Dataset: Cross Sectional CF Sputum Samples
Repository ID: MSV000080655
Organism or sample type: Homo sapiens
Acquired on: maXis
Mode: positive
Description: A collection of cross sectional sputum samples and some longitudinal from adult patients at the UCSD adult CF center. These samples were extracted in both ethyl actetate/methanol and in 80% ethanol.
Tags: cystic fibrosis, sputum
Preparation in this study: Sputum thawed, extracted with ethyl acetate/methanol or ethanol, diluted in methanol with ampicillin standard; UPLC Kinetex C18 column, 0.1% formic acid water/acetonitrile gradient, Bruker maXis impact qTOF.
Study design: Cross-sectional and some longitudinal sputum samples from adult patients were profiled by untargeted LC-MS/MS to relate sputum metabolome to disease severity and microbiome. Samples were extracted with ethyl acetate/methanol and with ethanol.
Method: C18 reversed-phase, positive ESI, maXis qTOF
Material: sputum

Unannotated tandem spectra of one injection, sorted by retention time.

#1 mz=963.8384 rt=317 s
strong (>30%): 263.140
medium (5-30%): 85.995 159.117 161.086 201.072 212.225 219.132 229.152 243.129 264.142 267.117 361.128 366.148 428.229 476.266 484.251 516.255 530.251 534.310 537.268 622.272 630.466 657.346 672.859 689.378 730.417 730.470 745.889 768.651 785.935 786.450 821.974 857.474 889.461 898.412 907.493

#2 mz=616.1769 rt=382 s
strong (>30%): 557.165 616.177
medium (5-30%): 95.086 109.106 155.014 157.137 164.187 175.030 227.179 229.980 247.110 251.157 261.036 264.211 265.008 276.910 278.875 283.014 283.053 283.298 301.257 311.247 335.119 337.272 439.227 496.152 498.151 514.391 544.435 547.165 553.494 555.170 558.168 558.216 559.169 614.180

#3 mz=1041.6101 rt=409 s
strong (>30%): 184.074 518.319 522.353
medium (5-30%): 86.094 104.106 111.887 118.088 120.083 133.059 140.063 155.009 185.078 186.082 193.949 302.158 339.291 340.287 459.269 470.005 479.812 496.335 504.342 506.284 511.326 518.412 519.322 520.318 522.060 522.284 522.861 523.354 524.299 544.337 545.345 639.272 1039.672

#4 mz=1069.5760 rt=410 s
strong (>30%): 485.264 544.336 545.339 546.279 547.278
medium (5-30%): 104.108 164.024 184.072 185.080 207.995 263.142 267.813 345.171 441.229 453.305 486.268 496.341 497.338 502.284 522.353 534.471 544.413 545.172 545.411 545.704 546.347 548.353 549.308 568.282 591.242 616.316 1005.608 1065.674 1066.692 1067.736 1069.579

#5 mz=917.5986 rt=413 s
strong (>30%): 339.287 438.295 480.308 481.306
medium (5-30%): 86.098 104.110 191.812 216.062 217.077 228.133 284.104 308.286 312.774 340.286 395.270 396.264 407.209 420.282 421.207 437.177 439.301 440.316 442.305 459.253 460.276 462.297 463.290 482.262 482.360 483.265 483.350 536.315 544.334 545.343 756.601 789.988

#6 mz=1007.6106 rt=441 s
strong (>30%): 482.320 504.300 524.371 526.288 527.294
medium (5-30%): 185.076 216.076 247.040 302.147 341.307 342.305 356.242 365.205 375.792 388.174 415.081 464.310 465.220 466.322 483.329 484.316 504.333 510.269 524.252 525.374 528.269 528.309 530.325 552.300 585.309 654.250 756.573 768.474 780.478 1002.598 1007.605

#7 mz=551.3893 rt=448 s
strong (>30%): 184.073
medium (5-30%): 86.098 87.108 98.987 112.089 125.003 133.992 143.983 167.981 168.001 184.116 185.072 185.952 186.077 192.948 219.002 260.902 277.985 293.286 304.945 313.231 339.104 341.304 342.300 367.311 367.339 368.329 391.927 406.151 449.368 462.299 491.253 492.260 496.293 532.390 547.337

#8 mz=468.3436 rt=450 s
strong (>30%): 294.312 295.320
medium (5-30%): 89.078 93.031 95.086 98.986 111.121 112.114 124.007 140.084 146.881 151.133 155.014 164.934 173.027 176.068 177.029 177.119 209.802 217.039 221.134 244.019 280.880 283.177 312.329 312.841 327.311 327.337 343.154 354.219 365.091 425.299 425.342 429.167 465.387 466.348

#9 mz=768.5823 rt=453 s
strong (>30%): 184.074
medium (5-30%): 83.085 102.076 132.993 143.080 146.984 164.011 174.035 203.087 204.080 215.101 221.122 274.098 277.919 295.265 308.978 314.172 339.286 340.735 362.926 393.306 436.031 465.246 465.730 466.328 502.325 510.291 542.274 566.533 572.386 616.010 646.009 676.272 722.229 730.211 765.549

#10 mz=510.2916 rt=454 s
strong (>30%): 449.238 510.293
medium (5-30%): 104.106 124.938 125.945 135.006 152.009 155.008 156.962 167.981 168.963 168.981 184.071 185.987 186.022 187.933 203.923 207.069 213.094 214.967 226.012 244.025 265.264 302.247 336.131 338.288 339.173 341.300 348.818 367.318 368.258 450.239 461.198 468.312 508.380 508.541

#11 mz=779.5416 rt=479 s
strong (>30%): 184.073 401.265
medium (5-30%): 86.094 107.967 133.037 135.003 146.975 165.117 170.030 185.075 228.953 283.916 360.985 376.255 377.270 401.169 402.271 404.306 413.240 428.340 597.482 605.555 632.239 722.512
weak (<5%): 162.008 203.181 306.248 306.965 337.273 341.297 390.299 391.246 393.972 402.366 727.539 776.563

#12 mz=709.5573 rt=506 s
strong (>30%): 184.075 353.265 354.272 379.283
medium (5-30%): 86.097 88.100 104.109 124.995 146.980 155.958 170.853 180.813 185.077 186.073 251.091 305.251 308.099 309.126 349.211 350.217 351.220 351.256 355.230 355.267 357.272 360.397 379.345 380.284 382.275 399.346 408.157 408.189 529.388 565.356 571.209 707.341
